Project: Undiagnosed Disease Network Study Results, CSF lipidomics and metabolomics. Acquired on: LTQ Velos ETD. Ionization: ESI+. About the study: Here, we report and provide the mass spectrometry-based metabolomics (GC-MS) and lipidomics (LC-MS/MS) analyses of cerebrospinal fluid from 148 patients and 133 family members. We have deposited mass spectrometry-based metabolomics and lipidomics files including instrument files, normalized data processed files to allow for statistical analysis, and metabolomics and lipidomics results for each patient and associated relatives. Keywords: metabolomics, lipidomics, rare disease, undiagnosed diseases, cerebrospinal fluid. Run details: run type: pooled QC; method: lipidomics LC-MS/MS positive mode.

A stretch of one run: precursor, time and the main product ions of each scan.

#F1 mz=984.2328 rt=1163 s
strong (>30%): 967.1087
medium (5-30%): 966.4222 876.9874 727.0240 502.9842 844.9216
weak (<5%): 965.3603 967.9806 577.0653 933.1423

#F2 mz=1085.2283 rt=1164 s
strong (>30%): 1027.4918 1000.4433 1025.2709 967.6906
medium (5-30%): 969.6123 1011.5908 1067.9937 953.7013 949.7211 1067.3518

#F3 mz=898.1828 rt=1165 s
strong (>30%): 863.0649 881.0623 849.1062
medium (5-30%): 865.1296 761.1178 848.3792
weak (<5%): 861.4382 864.4821

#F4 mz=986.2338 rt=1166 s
strong (>30%): 969.1315
medium (5-30%): 968.2284 879.1219 847.1253
weak (<5%): 878.0558 729.1014 935.1570 969.9022 758.9174 951.1039

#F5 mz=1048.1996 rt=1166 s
strong (>30%): 997.0126 1013.0213
medium (5-30%): 908.9855
weak (<5%): 995.6990 990.0784 907.6135 1030.9600

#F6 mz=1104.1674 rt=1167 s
strong (>30%): 989.5576 1070.2001 997.9103 1047.7241 806.7300 769.7255 1020.5670 970.8552 1075.6472 1004.3668

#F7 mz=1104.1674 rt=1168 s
strong (>30%): 769.7491 1044.1010 1019.5771 1068.9402 1053.1947 848.2626 768.5735
medium (5-30%): 1046.5145 1061.5303 617.3316

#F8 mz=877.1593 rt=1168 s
strong (>30%): 771.1065 787.2048 859.1924 845.1496 757.1036
medium (5-30%): 788.9161 683.0452 790.0057 860.3599 669.0339

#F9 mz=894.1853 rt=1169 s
strong (>30%): 668.9552 594.9374 149.0447 534.9697 221.0837 147.0653
medium (5-30%): 460.9515 281.0507 400.9831 608.9946

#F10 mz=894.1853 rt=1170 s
strong (>30%): 877.2074 859.1173 876.5693 787.0540 845.0464
medium (5-30%): 771.0463 861.0392 757.0339
weak (<5%): 857.9560 785.9250

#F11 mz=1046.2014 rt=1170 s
strong (>30%): 995.0963 1011.2114
medium (5-30%): 1010.4805 994.0567 907.0949
weak (<5%): 1009.6028 1013.3303 830.9587 1012.1374 996.3544

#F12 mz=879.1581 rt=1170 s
strong (>30%): 579.3804 613.2681 669.3301
medium (5-30%): 557.2060 369.1824 391.2240 313.1195 181.0260
weak (<5%): 790.8908 283.1104

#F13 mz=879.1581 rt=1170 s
strong (>30%): 579.3686
medium (5-30%): 823.4910 669.3983 773.0786 613.2546 789.0643 861.1555
weak (<5%): 847.0062 772.0000

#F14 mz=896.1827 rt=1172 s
strong (>30%): 878.9556 789.0978
medium (5-30%): 861.0637 773.0045 847.1066 788.2836 863.1474
weak (<5%): 879.6429 772.1844 877.2672

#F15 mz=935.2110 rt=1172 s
strong (>30%): 847.0964 877.6257 807.6164 806.6978 822.6650 770.9034 879.5652
medium (5-30%): 759.1363 876.5635 814.5997

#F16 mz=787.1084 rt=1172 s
strong (>30%): 184.0052
medium (5-30%): 185.0500 186.0725 771.0537
weak (<5%): 727.5807

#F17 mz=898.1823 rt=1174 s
strong (>30%): 881.1037 791.0655 880.4316
medium (5-30%): 775.0688 790.2280 863.1282 849.1490 881.7778 865.1441 774.2661

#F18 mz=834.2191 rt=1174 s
strong (>30%): 355.0700 184.0733 281.0511
medium (5-30%): 341.0177 223.0636 285.0096 299.0617 266.9989 359.0286 225.0430

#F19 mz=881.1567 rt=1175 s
strong (>30%): 580.4965 579.4239 824.6012
medium (5-30%): 581.4877 670.4518 863.1923 669.4313 775.2280 825.5552 791.2479

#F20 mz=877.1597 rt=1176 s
strong (>30%): 771.0747 787.0553 859.1711
medium (5-30%): 845.0496 786.4343 818.6141 788.8373 770.1769 819.6314 757.0989

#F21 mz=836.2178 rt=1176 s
strong (>30%): 355.0699 357.0677 184.0732 281.0512 356.0703 223.0636
medium (5-30%): 266.9988 285.0092 341.0169 299.0611

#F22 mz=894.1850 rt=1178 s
strong (>30%): 877.0427 787.0796
medium (5-30%): 771.0687 875.9879 845.0878 859.1769
weak (<5%): 861.0480 877.9860 786.1653

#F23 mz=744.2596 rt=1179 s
strong (>30%): 681.2131
medium (5-30%): 237.0839 429.0891 667.0826
weak (<5%): 695.1457 355.1545 184.0556

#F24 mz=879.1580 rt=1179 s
strong (>30%): 579.4111 773.1868 789.0397 794.7425 823.6785 818.7292 861.3916
medium (5-30%): 819.9193 816.3002 669.3848

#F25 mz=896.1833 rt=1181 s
strong (>30%): 878.9771 788.9910
medium (5-30%): 847.0797 862.9569 773.0922 877.6899 861.1572 759.1078
weak (<5%): 846.0981 787.3585

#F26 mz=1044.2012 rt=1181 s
strong (>30%): 1010.1642 993.9671
medium (5-30%): 1009.5345 906.0112 938.0494 1028.1263 922.0755 980.0567 1008.3679
weak (<5%): 831.9611

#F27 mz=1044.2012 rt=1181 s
strong (>30%): 1009.1113 993.0872
medium (5-30%): 1008.4605 905.0674 937.0221 920.9902 1027.0721 1026.2085
weak (<5%): 817.0649 979.0908

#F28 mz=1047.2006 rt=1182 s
strong (>30%): 1011.9576 996.0417
medium (5-30%): 1030.0964 924.0281 908.1458 940.1865 939.4850 1012.7674
weak (<5%): 907.1434 996.7731

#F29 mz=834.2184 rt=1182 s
strong (>30%): 184.0732 355.0697
medium (5-30%): 650.5198 146.9818 281.0508 223.0639 341.0169 285.0095 266.9998 299.0619

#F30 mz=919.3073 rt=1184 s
strong (>30%): 833.6000 834.6305 860.7711
medium (5-30%): 863.4946 831.0565 862.7198 900.8857 859.4921 901.5453 789.8536

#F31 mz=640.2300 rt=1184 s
strong (>30%): 237.0756
medium (5-30%): 311.0679 371.0828 385.0862
weak (<5%): 459.1100 355.0847 207.0454 519.1353

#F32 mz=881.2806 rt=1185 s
strong (>30%): 817.9896
medium (5-30%): 356.0422 356.9970 355.0359 358.0003 506.0106 505.0447 580.1163 504.0433 579.1178

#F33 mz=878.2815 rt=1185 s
strong (>30%): 355.0694 341.0170
medium (5-30%): 281.0504 266.9989 299.0617 359.0296 285.0083 223.0632 352.9895 437.3388

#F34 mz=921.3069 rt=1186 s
strong (>30%): 903.9188 905.0430 833.6197 875.5748 371.2930 831.8788 832.9797
medium (5-30%): 861.5527 817.0903 759.2315

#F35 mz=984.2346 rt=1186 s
strong (>30%): 400.9846 355.0696 475.0031 149.0448 281.0510 341.0175 460.9514 221.0841 147.0656 415.0370

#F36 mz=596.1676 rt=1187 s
strong (>30%): 355.0699 221.0842
medium (5-30%): 281.0510 285.0094 266.9988 400.9845 149.0448 299.0615 415.0367 147.0656

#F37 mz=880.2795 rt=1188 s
strong (>30%): 817.1382 355.0744
medium (5-30%): 357.0358 356.0280 816.2375 505.0637 503.1229 579.0477 447.1100 431.0873

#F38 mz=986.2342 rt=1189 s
strong (>30%): 951.2448 950.4374 729.2686 713.1808
medium (5-30%): 655.1196 581.1821 728.2459 491.0681 654.1572 935.0364

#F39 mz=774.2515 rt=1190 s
strong (>30%): 355.0695 184.0731 341.0171 281.0504
medium (5-30%): 285.0091 359.0281 266.9984 299.0614 223.0628 385.2716

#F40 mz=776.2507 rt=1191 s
strong (>30%): 355.0699 357.0662 356.0698 281.0500 343.0148 341.0163 266.9983
medium (5-30%): 223.0635 268.0002 361.0281

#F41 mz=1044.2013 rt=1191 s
strong (>30%): 937.1820 1009.2108 1008.4557 993.1173 905.1442
medium (5-30%): 1027.0167 959.1550 986.3724 921.1813 919.1656

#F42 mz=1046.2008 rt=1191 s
strong (>30%): 939.0887 1010.5624 1011.2609 995.1614 987.6678
medium (5-30%): 921.0719 937.9048 960.5367 907.1403 1007.1874

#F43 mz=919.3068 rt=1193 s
strong (>30%): 831.1187
medium (5-30%): 756.9661 742.9827 697.0540 862.6118 830.4138 623.1122
weak (<5%): 833.6055 863.6400 609.0381

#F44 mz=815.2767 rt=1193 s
strong (>30%): 755.5656 756.5037
medium (5-30%): 796.6604 797.7069 757.6070
weak (<5%): 631.5786

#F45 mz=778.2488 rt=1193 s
strong (>30%): 373.0977 447.1361 449.1326 357.0713 448.1127 446.1411 372.0768 375.1714 374.1124 431.1727

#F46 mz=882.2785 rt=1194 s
strong (>30%): 819.2050 357.2046
medium (5-30%): 818.5630 354.9996 356.0971 358.1796 505.1568 431.0994 581.1902 373.0585

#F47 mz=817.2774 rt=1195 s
strong (>30%): 711.1406 757.6494 727.1938 758.7126 697.0969
medium (5-30%): 728.9443 594.9931 785.0508 799.3644 623.0663

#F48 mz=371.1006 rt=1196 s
strong (>30%): 285.0094 355.0698 266.9987
medium (5-30%): 281.0510 299.0616 268.9770
weak (<5%): 339.0384 149.0457

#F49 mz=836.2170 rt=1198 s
strong (>30%): 184.0730
medium (5-30%): 834.6846 346.3368 824.1064 122.1562 684.9338 302.7334 572.3012 246.9910 672.7179

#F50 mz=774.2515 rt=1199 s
strong (>30%): 355.0699 341.0181 281.0506
medium (5-30%): 285.0103 299.0604 266.9996 359.0276 184.0732 223.0642 197.2351

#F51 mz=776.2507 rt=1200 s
strong (>30%): 447.1204 373.0957 445.0980 371.0406 357.1908 446.1855 372.2031 521.1599 355.0695 429.1778

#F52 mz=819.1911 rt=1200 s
strong (>30%): 713.1219 729.1418 787.0660 801.1932
medium (5-30%): 699.1046 712.2707 759.6998 624.9878 728.1064 711.2627

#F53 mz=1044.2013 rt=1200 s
strong (>30%): 1009.1631 993.0855
medium (5-30%): 1027.1836 905.0788 1008.1157
weak (<5%): 993.9080 1028.0258 928.6490 937.2855 921.1133

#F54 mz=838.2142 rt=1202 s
strong (>30%): 821.0927
medium (5-30%): 820.0694 789.0106 731.1194 701.2570 803.1281 805.1772
weak (<5%): 747.1733 715.2132 506.3403

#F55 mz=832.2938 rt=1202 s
strong (>30%): 773.5543 503.0733 741.2140 429.0713
medium (5-30%): 281.0443 740.5145 649.5836 355.0743 445.1204 371.0706

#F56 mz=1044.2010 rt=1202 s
strong (>30%): 1010.9596 995.0463
medium (5-30%): 1028.9862 907.1461 981.1513 939.1923 1011.6494 905.1600 906.4775 923.1964

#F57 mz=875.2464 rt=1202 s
strong (>30%): 816.5634 817.6409 790.6020
medium (5-30%): 815.1712 857.6788 824.6909
weak (<5%): 840.4943 757.4195 859.1992 825.5283

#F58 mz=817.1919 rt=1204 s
strong (>30%): 711.1143 757.5337 727.1144 758.6670 785.1125
medium (5-30%): 697.0948 799.1182 623.0758 801.3054
weak (<5%): 549.0611

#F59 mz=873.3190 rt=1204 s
strong (>30%): 757.7281 756.6157 792.7556 793.7703 813.6302 711.6177 814.5935 518.3090 832.8008 710.6508

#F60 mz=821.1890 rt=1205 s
strong (>30%): 715.1022 731.2437 789.1819 803.2172
medium (5-30%): 701.2399 714.0710 627.1639 730.2759 713.1735 184.1110

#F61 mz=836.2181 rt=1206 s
strong (>30%): 819.0533 745.1412
medium (5-30%): 184.0190 507.1008 506.0871 787.1393 505.2192 744.3358 431.1207 478.5220

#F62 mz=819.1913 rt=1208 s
strong (>30%): 713.0632 729.1624 787.0562
medium (5-30%): 699.0864 801.1765 625.1304 759.6266 712.1806 758.5587 728.1943

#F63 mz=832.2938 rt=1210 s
strong (>30%): 355.0695 478.3286 281.0506 341.0179 649.5167 576.2986 146.9818 772.5172 551.4976
medium (5-30%): 359.0297

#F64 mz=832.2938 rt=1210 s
strong (>30%): 741.0580 503.0352 429.1390 773.4713
medium (5-30%): 281.1040 772.5843 355.0809 371.0598 519.1798 445.1570

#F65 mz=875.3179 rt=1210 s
strong (>30%): 815.5941 757.6190 756.6391 816.4753 814.7015
medium (5-30%): 857.7404 817.4033 856.6948 747.6992 618.2433

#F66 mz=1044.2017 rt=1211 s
strong (>30%): 1009.1448 993.1114 979.0943
medium (5-30%): 890.9897 905.0375 1008.5276 992.4249 817.0503 756.6947 1026.9872

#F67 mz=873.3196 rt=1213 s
strong (>30%): 264.2681
medium (5-30%): 265.2722 162.9561 282.2798 570.5226 252.2679 184.0673 446.3500 462.9017 174.1161

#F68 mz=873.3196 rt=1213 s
strong (>30%): 813.5206 814.4547 753.6119 548.4857
medium (5-30%): 264.2364 530.5366 531.4825 549.4890 757.6457 689.5101

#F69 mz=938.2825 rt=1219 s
strong (>30%): 355.0698 237.0791 341.0174 281.0509
medium (5-30%): 285.0096 359.0283 266.9990 299.0613 149.0446 223.0638

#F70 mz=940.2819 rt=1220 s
strong (>30%): 355.0694 237.0792 341.0170 357.0663 281.0502 356.0701 343.0147 285.0081 266.9989
medium (5-30%): 342.0170

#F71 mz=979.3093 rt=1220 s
strong (>30%): 891.2393 782.7959 936.8235 918.4650 960.9668
medium (5-30%): 944.0206 596.3894 962.2267 823.3027 927.1445

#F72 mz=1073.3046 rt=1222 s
strong (>30%): 1039.0392
medium (5-30%): 355.0801 447.1388 429.0981 503.1335 356.1218 578.1334 503.9549 287.0341 446.1777

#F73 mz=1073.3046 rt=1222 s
strong (>30%): 1038.3837 355.1178 1037.7725 356.0846
medium (5-30%): 429.2078 503.0939 1036.9872 430.0294 282.1109 342.0060

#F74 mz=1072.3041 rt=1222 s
strong (>30%): 1037.3380 355.0836 1036.4458 502.9858 429.1566
medium (5-30%): 371.1371 281.1219 577.1588 340.9531 445.1592

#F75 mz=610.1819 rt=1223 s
strong (>30%): 355.0699 221.0843
medium (5-30%): 281.0511 285.0095 400.9845 266.9989 149.0448 299.0616 415.0367 239.0948

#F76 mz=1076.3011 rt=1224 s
strong (>30%): 1041.3472 1040.4634 355.0760
medium (5-30%): 505.1080 357.0363 431.1474 300.8690 504.1502 373.0557 1038.8929

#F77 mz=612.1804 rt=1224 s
strong (>30%): 357.0674 355.0699 221.0842 356.0704
medium (5-30%): 402.9824 281.0509 149.0447 285.0094 266.9987 223.0807

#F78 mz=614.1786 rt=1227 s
strong (>30%): 357.0676 359.0655 358.0679
medium (5-30%): 223.0807 221.0843 283.0481 356.0702 287.0065 355.0699 149.0447

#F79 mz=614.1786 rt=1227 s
strong (>30%): 357.0424 359.0162 358.0457
medium (5-30%): 356.0615 355.0605 581.0392 597.0345 373.0406
weak (<5%): 223.1022 283.0715

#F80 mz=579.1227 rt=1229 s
strong (>30%): 357.0348 417.0079 221.0424 490.9750 355.1670 223.0439 281.0637
medium (5-30%): 356.1183 222.0997 283.0575

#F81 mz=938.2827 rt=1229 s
strong (>30%): 355.0698 237.0790 341.0171 281.0508
medium (5-30%): 359.0286 266.9981 285.0089 299.0613 429.0875 225.0424

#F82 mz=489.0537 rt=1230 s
strong (>30%): 400.9840
medium (5-30%): 149.0447 418.9940 147.0655

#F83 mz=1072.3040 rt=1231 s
strong (>30%): 1037.3722 355.1255 429.1226 1036.2795
medium (5-30%): 503.0980 445.1458 371.1217 280.9800 1021.2438 415.1524

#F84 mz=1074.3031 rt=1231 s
strong (>30%): 1038.9349
medium (5-30%): 356.9525 341.1438 1037.7562 356.0939 266.9157 502.9927 505.1920 1023.2930 251.1050

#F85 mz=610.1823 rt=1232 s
strong (>30%): 355.0699 221.0842
medium (5-30%): 281.0510 285.0095 400.9844 266.9989 149.0448 415.0367 299.0616 239.0948

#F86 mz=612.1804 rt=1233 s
strong (>30%): 357.0672 355.0699 356.0701 221.0842
medium (5-30%): 402.9823 281.0506 149.0446 283.0480 285.0095 223.0806

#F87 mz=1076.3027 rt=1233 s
strong (>30%): 1041.3374 357.0156 373.1152 1040.2007
medium (5-30%): 355.1290 819.1291 270.9347 448.2582 358.2347 505.0120

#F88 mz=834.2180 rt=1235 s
strong (>30%): 650.5194 146.9815
medium (5-30%): 651.5238 774.5133 649.5146 628.5387 775.5142 341.3043
weak (<5%): 342.3085 629.5415

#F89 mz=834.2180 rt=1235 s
strong (>30%): 774.4943
medium (5-30%): 775.4769 817.1404 650.5932 773.5283 816.3228
weak (<5%): 799.0072 727.0336 651.4875 649.6144

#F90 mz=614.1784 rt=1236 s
strong (>30%): 357.0672 359.0648 358.0677
medium (5-30%): 221.0843 223.0809 356.0708 283.0478 355.0694 149.0447 287.0062

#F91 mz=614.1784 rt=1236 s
strong (>30%): 357.0706 359.0530 358.0850
medium (5-30%): 356.1337 355.0836 581.0684 597.3282 283.0728
weak (<5%): 373.1240 375.1524

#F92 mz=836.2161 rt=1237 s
strong (>30%): 819.0499 776.5602
medium (5-30%): 184.0961 729.1508 801.1830 775.6729 713.2068
weak (<5%): 777.5953 817.8198 652.5878

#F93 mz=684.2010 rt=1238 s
strong (>30%): 221.0842 149.0447 400.9845 475.0035 341.0177 147.0655
medium (5-30%): 355.0696 225.0429 239.0947 281.0510

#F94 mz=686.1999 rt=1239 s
strong (>30%): 221.0844 149.0446 402.9828 147.0655 477.0025
medium (5-30%): 400.9849 343.0150 355.0697 223.0813 341.0177

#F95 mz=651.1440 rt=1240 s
strong (>30%): 221.0841 149.0447 400.9842 341.0173 147.0654 475.0026
medium (5-30%): 355.0700 225.0430 239.0947 281.0507

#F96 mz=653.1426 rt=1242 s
strong (>30%): 565.1352 491.0102 221.0099
medium (5-30%): 431.1426 222.1434 489.0122 490.1864 223.1611 355.0190 564.2949

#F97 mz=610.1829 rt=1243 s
strong (>30%): 355.0699 221.0842
medium (5-30%): 281.0510 285.0096 266.9988 400.9844 149.0448 299.0618 415.0366 147.0655

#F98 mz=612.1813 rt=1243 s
strong (>30%): 357.0676 355.0701 221.0843 356.0702
medium (5-30%): 149.0447 402.9819 281.0513 283.0482 223.0809 266.9986

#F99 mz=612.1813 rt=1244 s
strong (>30%): 357.0598 355.1002 356.1246
medium (5-30%): 595.1176 373.1043 579.1638 371.1239
weak (<5%): 221.0681 281.0227 283.1023

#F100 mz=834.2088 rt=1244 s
strong (>30%): 774.5222
medium (5-30%): 775.4856 650.5382 773.5946 445.0489 371.0457 355.0330 817.0381 651.5006
weak (<5%): 428.9991

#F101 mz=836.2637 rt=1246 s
strong (>30%): 184.0456 819.0550 371.1338 447.1053 776.6050 355.1006
medium (5-30%): 445.0766 357.0768 373.0627 429.0892

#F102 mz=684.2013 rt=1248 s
strong (>30%): 221.0841 149.0448 400.9847 341.0166 147.0655 475.0015 595.9365
medium (5-30%): 225.0428 281.0508 355.0693

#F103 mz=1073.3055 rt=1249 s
strong (>30%): 1039.3273 1015.5002 1038.5358 958.6780 992.5656 1016.6691 548.5576 808.7353 792.5268 834.7316

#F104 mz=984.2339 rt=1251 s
strong (>30%): 949.0870 933.0920
medium (5-30%): 876.9803 845.0742
weak (<5%): 859.0828 787.0207 808.6034 770.9997 866.6341 868.6836

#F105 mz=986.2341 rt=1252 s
strong (>30%): 951.1320 935.0803
medium (5-30%): 879.2139 847.1493 861.1991
weak (<5%): 877.9237 949.7626 789.1216 773.2299 863.1806

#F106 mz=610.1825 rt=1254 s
strong (>30%): 355.0701 221.0844
medium (5-30%): 281.0512 400.9847 285.0096 266.9991 149.0449 299.0618 415.0368 239.0950

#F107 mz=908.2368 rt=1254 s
strong (>30%): 355.0698 281.0509 341.0175
medium (5-30%): 285.0094 266.9988 359.0283 299.0616 223.0635 225.0428 429.0881

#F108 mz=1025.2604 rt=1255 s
strong (>30%): 935.2371 942.6283 966.6481 808.5813 1009.1085 936.7739 809.5990 967.5014 943.5919 964.5464

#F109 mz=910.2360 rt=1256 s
strong (>30%): 355.0697 281.0508 357.0669 356.0703 341.0176 285.0094
medium (5-30%): 223.0635 266.9984 299.0612 343.0157

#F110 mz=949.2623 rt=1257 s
strong (>30%): 933.1595 845.2339
medium (5-30%): 932.0634 771.1213 808.6661 859.1417 757.1208
weak (<5%): 809.6991 831.6286 912.7523

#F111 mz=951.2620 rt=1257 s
strong (>30%): 935.1131 847.1624
medium (5-30%): 808.6427 866.5847 893.5851 892.6072 809.6303 891.5579 933.5103
weak (<5%): 759.0833

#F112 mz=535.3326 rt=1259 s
strong (>30%): 441.3189 329.1610 479.3051
medium (5-30%): 291.0951 385.2337 273.1158 235.0493 423.2432
weak (<5%): 147.1432

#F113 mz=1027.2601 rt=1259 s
strong (>30%): 969.5805 967.4892 942.5583 939.1190 945.4842 994.0463 761.4297 911.4916 799.8577 721.1866

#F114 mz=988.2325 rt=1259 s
strong (>30%): 953.0190 937.0770 881.1333
medium (5-30%): 849.0374 791.1379 880.0483 970.7393 850.7821 879.0311 775.0694

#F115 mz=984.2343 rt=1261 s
strong (>30%): 949.1445 876.9729 933.1476
medium (5-30%): 786.9540 845.0002 771.0980 948.2617 966.8861 861.1297 932.4909

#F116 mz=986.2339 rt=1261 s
strong (>30%): 951.0524 879.0960 935.0710
medium (5-30%): 878.3666 789.0645 969.0579 847.1027 788.3394 773.0743 862.9356

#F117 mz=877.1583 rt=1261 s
strong (>30%): 788.8860 534.9653
medium (5-30%): 149.0463 400.9832 494.3599 317.2412 757.4882 830.0107 346.7166 160.0937

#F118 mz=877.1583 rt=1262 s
strong (>30%): 756.8231 770.9625 787.0724 817.6451 845.2690 788.9370 816.6482 818.6083 494.4483 819.4753
